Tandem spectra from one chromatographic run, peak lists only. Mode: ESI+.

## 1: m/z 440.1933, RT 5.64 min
mz = [440.1881, 437.0863, 421.2952, 420.2046, 394.2060, 275.0241, 237.1565, 207.1015, 204.0525, 195.1352]
relInt = [100, 18, 19, 23, 20, 21, 19, 28, 42, 19]

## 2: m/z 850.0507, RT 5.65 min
mz = [809.0101, 808.0019, 675.9787, 583.8768, 566.1006, 461.9745, 330.1350, 324.9219, 311.1242, 277.9824]
relInt = [19, 100, 12, 9, 9, 10, 9, 12, 10, 14]

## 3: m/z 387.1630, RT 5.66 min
mz = [382.1587, 364.1560, 359.1405, 342.1394, 341.1295, 324.1150, 323.1176, 305.1081, 154.9290, 136.9212]
relInt = [24, 20, 25, 27, 100, 15, 25, 13, 12, 33]

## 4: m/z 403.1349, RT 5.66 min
mz = [401.1416, 381.1181, 378.1229, 357.1053, 348.2972, 332.2635, 259.1357, 196.0706, 193.9174, 113.9638]
relInt = [38, 73, 44, 49, 38, 40, 59, 42, 71, 100]

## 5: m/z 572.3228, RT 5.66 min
mz = [569.2865, 530.2071, 495.1115, 359.1814, 306.1735, 289.1452, 284.1925, 196.1077, 141.0828, 120.9587]
relInt = [8, 8, 9, 15, 10, 100, 8, 13, 12, 16]

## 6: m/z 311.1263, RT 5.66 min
mz = [311.1241, 309.1704, 295.2226, 293.2134, 283.2733, 268.2965, 240.2263, 144.1438, 142.9455, 137.0221]
relInt = [100, 12, 43, 27, 13, 16, 16, 14, 29, 20]

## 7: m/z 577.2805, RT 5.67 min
mz = [512.1500, 511.2701, 439.1169, 354.1411, 332.0182, 312.1401, 311.1254, 291.1383, 289.1360, 142.9398]
relInt = [13, 9, 11, 11, 9, 15, 100, 19, 16, 11]

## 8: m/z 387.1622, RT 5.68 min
mz = [385.2778, 365.1586, 364.1355, 359.1309, 342.1373, 341.2512, 341.1303, 323.1253, 306.1128, 305.0967]
relInt = [12, 19, 13, 15, 23, 13, 100, 46, 13, 12]

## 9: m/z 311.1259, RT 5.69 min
mz = [311.1251, 293.2077, 269.2556, 249.1500, 249.0574, 228.1329, 209.1210, 203.1737, 169.1960, 136.1237]
relInt = [100, 10, 16, 13, 13, 16, 13, 17, 14, 10]

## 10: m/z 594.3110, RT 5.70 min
mz = [573.1815, 535.0723, 393.1784, 349.0345, 325.2524, 312.1239, 311.1236, 307.1703, 294.2030, 257.1441]
relInt = [7, 10, 7, 8, 8, 15, 100, 10, 7, 8]

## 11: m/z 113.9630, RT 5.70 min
mz = [114.2209, 114.1094, 114.0897, 113.9628]
relInt = [5, 22, 100, 35]

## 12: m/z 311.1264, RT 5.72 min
mz = [311.1277, 295.2247, 293.2034, 291.2026, 275.1385, 247.2434, 176.1123, 121.0602, 113.1298, 85.1039]
relInt = [100, 10, 17, 13, 12, 19, 17, 16, 15, 11]

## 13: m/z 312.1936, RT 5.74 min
mz = [312.1934, 310.3108, 310.2626, 294.2040, 293.2169, 278.2752, 239.9617, 191.1821, 109.1000, 91.0559]
relInt = [100, 6, 6, 6, 13, 4, 5, 4, 5, 5]

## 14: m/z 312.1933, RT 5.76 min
mz = [312.1937, 310.2995, 306.9288, 283.1548, 271.1310, 257.8513, 244.1274, 205.0885, 169.0859, 111.0464]
relInt = [100, 8, 8, 10, 6, 8, 13, 8, 6, 10]

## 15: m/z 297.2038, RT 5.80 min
mz = [297.2005, 279.2329, 275.1642, 258.1593, 257.1505, 244.2412, 241.2085, 237.1779, 227.1593, 135.0496]
relInt = [100, 16, 16, 13, 85, 10, 11, 17, 13, 14]

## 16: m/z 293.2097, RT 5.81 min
mz = [293.2060, 283.1842, 275.2137, 269.1533, 252.1651, 247.2038, 237.1518, 235.1627, 214.1797, 135.1136]
relInt = [100, 16, 24, 16, 14, 17, 14, 50, 14, 17]

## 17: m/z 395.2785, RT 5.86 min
mz = [379.3203, 347.1809, 339.2308, 324.2607, 307.2641, 293.0462, 263.2334, 206.0781, 185.8912, 123.1124]
relInt = [26, 21, 20, 27, 19, 24, 19, 21, 36, 100]

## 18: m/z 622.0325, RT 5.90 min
mz = [622.0308, 620.1194, 583.4976, 559.0251, 539.9962, 475.9950, 393.9661, 269.9365, 207.0987, 195.1069]
relInt = [100, 14, 9, 10, 15, 9, 10, 11, 8, 10]

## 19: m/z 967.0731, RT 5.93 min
mz = [924.0079, 923.0104, 922.0029, 919.2665, 884.6863, 790.0471, 710.9818, 469.2532, 338.9266, 229.8859]
relInt = [14, 12, 100, 10, 10, 8, 11, 10, 12, 11]

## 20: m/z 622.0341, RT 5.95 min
mz = [622.0312, 413.9889, 294.9325, 266.9971, 254.9198, 243.9450, 230.9607, 227.9284, 191.9721, 165.0889]
relInt = [100, 12, 7, 8, 7, 10, 7, 11, 10, 7]

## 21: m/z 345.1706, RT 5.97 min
mz = [345.1710, 343.2517, 329.2794, 322.0460, 287.1598, 261.0873, 232.0692, 194.9941, 158.9694, 83.0869]
relInt = [100, 8, 8, 9, 7, 8, 7, 11, 14, 11]

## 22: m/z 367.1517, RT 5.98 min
mz = [367.1528, 365.1291, 365.0056, 351.2320, 349.2878, 342.0103, 251.2003, 119.0846]
relInt = [100, 27, 14, 8, 7, 9, 8, 10]

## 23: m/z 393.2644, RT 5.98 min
mz = [393.2602, 348.1602, 329.1811, 289.1848, 284.1649, 283.1444, 279.1619, 208.1025, 161.0019, 123.1195]
relInt = [100, 19, 12, 15, 22, 15, 19, 18, 17, 16]

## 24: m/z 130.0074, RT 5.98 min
mz = [130.0087, 109.2305, 106.5505, 102.0161]
relInt = [100, 11, 4, 18]

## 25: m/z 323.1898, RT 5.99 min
mz = [321.2380, 266.2142, 232.9914, 223.1190, 196.0287, 157.0052, 155.0007, 136.9893, 135.1139, 99.1173]
relInt = [52, 12, 12, 13, 15, 19, 70, 100, 20, 26]

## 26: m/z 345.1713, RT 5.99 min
mz = [345.1702, 327.1754, 320.9019, 290.1866, 261.2221, 176.9767, 163.0747, 158.9768, 157.9938, 153.0228]
relInt = [100, 26, 26, 24, 22, 27, 22, 21, 22, 24]

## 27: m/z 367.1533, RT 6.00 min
mz = [367.1540, 365.2682, 365.2097, 365.1419, 347.3535, 345.2117, 325.1740, 306.8620, 178.9602, 165.1657]
relInt = [100, 9, 6, 9, 10, 6, 12, 10, 6, 9]

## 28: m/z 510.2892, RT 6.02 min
mz = [360.2076, 359.2025, 313.1564, 283.1492, 253.1385, 223.1292, 208.0997, 207.0974, 192.0187, 177.0884]
relInt = [10, 46, 12, 71, 34, 11, 14, 71, 7, 100]

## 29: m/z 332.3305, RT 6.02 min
mz = [332.3276, 285.9745, 267.2397, 241.2618, 240.2663, 224.1174, 209.9594, 200.8581, 181.0884, 173.1221]
relInt = [100, 7, 12, 18, 66, 13, 7, 12, 18, 19]

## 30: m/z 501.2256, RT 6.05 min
mz = [501.2246, 458.1440, 433.6923, 402.9843, 333.0411, 207.1009, 187.0189, 182.9640, 102.0745, 101.0731]
relInt = [100, 16, 22, 15, 33, 22, 15, 19, 20, 27]

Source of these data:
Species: Homo sapiens
Mass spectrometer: maXis
Preparation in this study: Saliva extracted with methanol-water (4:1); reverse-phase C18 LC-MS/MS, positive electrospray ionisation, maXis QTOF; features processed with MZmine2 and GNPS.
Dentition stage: Mixed
Extract: methanol-water (4:1)
Clinical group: healthy, caries free
Method: C18 reverse phase, ESI positive, maXis
Material: saliva
Title: Children Saliva
Accession: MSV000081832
